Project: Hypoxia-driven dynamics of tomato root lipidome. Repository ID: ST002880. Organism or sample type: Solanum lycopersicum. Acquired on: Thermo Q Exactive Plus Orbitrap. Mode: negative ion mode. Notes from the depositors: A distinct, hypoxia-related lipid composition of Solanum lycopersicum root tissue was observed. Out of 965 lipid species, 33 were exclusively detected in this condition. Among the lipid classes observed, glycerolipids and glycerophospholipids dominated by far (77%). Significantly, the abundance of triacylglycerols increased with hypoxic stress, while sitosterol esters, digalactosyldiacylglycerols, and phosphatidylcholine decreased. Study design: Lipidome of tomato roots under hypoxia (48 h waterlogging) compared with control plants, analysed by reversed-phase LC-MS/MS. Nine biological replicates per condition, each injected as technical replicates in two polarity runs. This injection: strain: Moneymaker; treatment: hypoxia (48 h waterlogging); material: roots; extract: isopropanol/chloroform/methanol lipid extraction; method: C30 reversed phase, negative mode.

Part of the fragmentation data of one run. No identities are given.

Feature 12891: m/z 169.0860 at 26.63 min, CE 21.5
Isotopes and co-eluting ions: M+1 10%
(125.096,100)
(169.086,36)
(70.925,27)
(71.049,8)
(125.060,5)
(85.902,4)

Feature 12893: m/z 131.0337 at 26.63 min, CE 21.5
(87.044,100)
(85.064,73)
(131.034,72)
(113.925,58)

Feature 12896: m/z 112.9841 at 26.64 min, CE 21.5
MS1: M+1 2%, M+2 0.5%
(68.994,100)
(112.984,10)

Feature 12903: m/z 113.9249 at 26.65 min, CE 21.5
(68.994,100)
(69.998,89)
(113.925,20)
(97.930,3)
(59.049,3)

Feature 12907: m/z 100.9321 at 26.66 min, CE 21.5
(100.932,100)
(62.013,2)

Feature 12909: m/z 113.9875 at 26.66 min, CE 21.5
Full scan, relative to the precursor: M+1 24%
(68.994,100)
(69.998,81)
(113.987,19)
(70.940,13)
(59.049,3)
(97.930,3)
(57.033,3)

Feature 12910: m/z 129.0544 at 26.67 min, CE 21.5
(69.855,100)
(85.028,19)
(97.266,12)
(55.612,9)
(83.514,8)
(58.678,8)
(71.650,7)

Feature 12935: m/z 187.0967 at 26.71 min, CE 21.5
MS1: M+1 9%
(187.097,100)
(125.096,49)
(159.893,21)
(158.892,19)
(143.898,16)
(142.897,11)
(130.968,3)
(140.886,3)
(126.099,3)
(136.860,3)

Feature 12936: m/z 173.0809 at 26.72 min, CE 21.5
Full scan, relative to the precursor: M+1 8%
(173.081,100)
(111.080,57)
(70.924,17)
(129.878,14)
(70.928,10)
(59.012,5)
(149.059,4)
(112.985,4)

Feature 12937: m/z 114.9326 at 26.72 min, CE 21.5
(114.933,100)
(68.994,77)
(99.924,34)
(97.930,9)

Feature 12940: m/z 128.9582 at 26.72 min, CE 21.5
(85.028,100)
(106.065,45)
(62.934,42)

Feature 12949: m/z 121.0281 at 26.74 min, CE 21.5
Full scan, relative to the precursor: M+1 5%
(121.028,100)
(70.595,18)
(94.028,3)
(114.306,3)
(67.053,2)

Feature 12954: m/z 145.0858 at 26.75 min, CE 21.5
(115.919,100)
(100.932,34)
(116.919,12)
(101.059,11)
(83.049,10)
(145.086,6)
(116.927,4)
(101.932,3)
(99.080,3)
(88.074,2)

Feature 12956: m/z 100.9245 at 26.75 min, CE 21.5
(100.925,100)
(71.080,11)
(71.084,10)

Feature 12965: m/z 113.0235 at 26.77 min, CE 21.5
(68.994,100)

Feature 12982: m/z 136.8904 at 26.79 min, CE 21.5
(136.890,100)
(93.033,13)

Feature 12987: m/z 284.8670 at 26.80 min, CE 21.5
(252.877,100)
(112.984,35)
(71.005,13)
(158.889,12)
(71.000,6)
(158.101,4)
(119.896,4)
(68.030,4)
(112.956,4)

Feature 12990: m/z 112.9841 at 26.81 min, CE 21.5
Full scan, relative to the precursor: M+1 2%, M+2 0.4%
(68.994,100)
(112.984,10)

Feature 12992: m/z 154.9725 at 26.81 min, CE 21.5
(112.984,100)
(60.986,27)
(68.994,21)
(58.990,13)
(111.080,3)
(154.973,2)

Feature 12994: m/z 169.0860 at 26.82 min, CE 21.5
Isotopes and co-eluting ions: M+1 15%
(125.096,100)
(169.086,37)
(70.965,21)
(71.049,9)
(125.059,5)
(57.975,5)
(153.080,4)

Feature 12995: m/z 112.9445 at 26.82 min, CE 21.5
(68.994,100)

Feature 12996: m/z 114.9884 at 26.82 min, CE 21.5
(68.994,100)
(99.924,98)
(71.050,36)
(114.988,19)
(97.930,17)
(71.054,16)

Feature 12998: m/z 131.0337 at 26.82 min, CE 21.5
(87.044,100)
(113.925,85)
(131.033,58)
(99.924,41)
(85.064,23)
(86.008,21)
(68.049,18)

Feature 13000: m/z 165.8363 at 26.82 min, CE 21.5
(165.836,100)
(70.162,65)
(65.215,6)
(66.925,5)

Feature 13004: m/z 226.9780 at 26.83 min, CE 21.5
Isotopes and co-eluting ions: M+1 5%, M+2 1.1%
(112.984,100)
(68.994,7)

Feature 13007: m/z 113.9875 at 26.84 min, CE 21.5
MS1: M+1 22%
(68.994,100)
(69.998,87)
(113.988,22)
(97.930,6)
(59.049,5)
(57.033,3)

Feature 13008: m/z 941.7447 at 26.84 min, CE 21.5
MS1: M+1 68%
(339.326,100)
(700.293,83)
(723.913,79)
(219.166,79)
(237.190,74)
(416.884,70)
(172.066,66)

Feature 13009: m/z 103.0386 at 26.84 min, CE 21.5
(57.033,100)
(70.945,53)
(59.049,26)
(103.038,24)

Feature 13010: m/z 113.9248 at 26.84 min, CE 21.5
(68.994,100)
(69.998,86)
(113.925,24)
(59.049,4)
(57.033,3)
(79.919,2)

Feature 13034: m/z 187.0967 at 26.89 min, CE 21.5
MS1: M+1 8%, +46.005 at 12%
(187.097,100)
(125.096,49)
(159.893,18)
(158.892,12)
(143.897,12)
(142.897,7)
(151.037,3)
(131.995,3)
(51.978,3)
(175.938,3)
(88.960,3)

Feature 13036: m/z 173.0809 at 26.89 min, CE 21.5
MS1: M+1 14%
(173.081,100)
(111.080,58)
(129.877,10)
(129.090,6)
(59.012,5)
(153.852,5)
(122.028,5)
(98.028,5)
(83.904,5)

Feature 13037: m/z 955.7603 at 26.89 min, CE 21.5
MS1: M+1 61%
(70.854,100)
(871.687,19)
(359.708,17)
(147.793,16)
(463.638,16)
(266.352,16)
(301.132,15)
(278.608,15)
(221.495,15)

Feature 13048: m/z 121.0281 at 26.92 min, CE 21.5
(121.028,100)
(94.029,3)
(70.904,3)
(112.840,2)

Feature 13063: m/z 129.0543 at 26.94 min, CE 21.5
(70.634,100)
(85.028,24)
(101.023,16)
(90.748,14)
(101.275,14)
(50.269,12)

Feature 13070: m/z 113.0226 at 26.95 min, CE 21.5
(68.994,100)

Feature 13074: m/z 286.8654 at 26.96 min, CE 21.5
(254.875,100)
(112.984,21)
(160.887,6)
(106.019,6)
(102.067,6)
(255.875,5)

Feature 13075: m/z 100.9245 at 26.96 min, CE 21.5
(100.924,100)
(93.889,3)

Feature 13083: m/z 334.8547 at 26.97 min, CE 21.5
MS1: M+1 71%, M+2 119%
(244.823,100)
(70.026,35)
(70.022,21)
(243.817,9)
(105.041,5)
(121.954,5)

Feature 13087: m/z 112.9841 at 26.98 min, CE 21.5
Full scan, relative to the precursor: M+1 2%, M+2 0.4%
(68.994,100)
(112.984,10)

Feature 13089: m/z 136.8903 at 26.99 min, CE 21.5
(136.890,100)
(69.889,20)
(69.885,12)
(93.033,11)
(93.044,7)
(55.076,2)
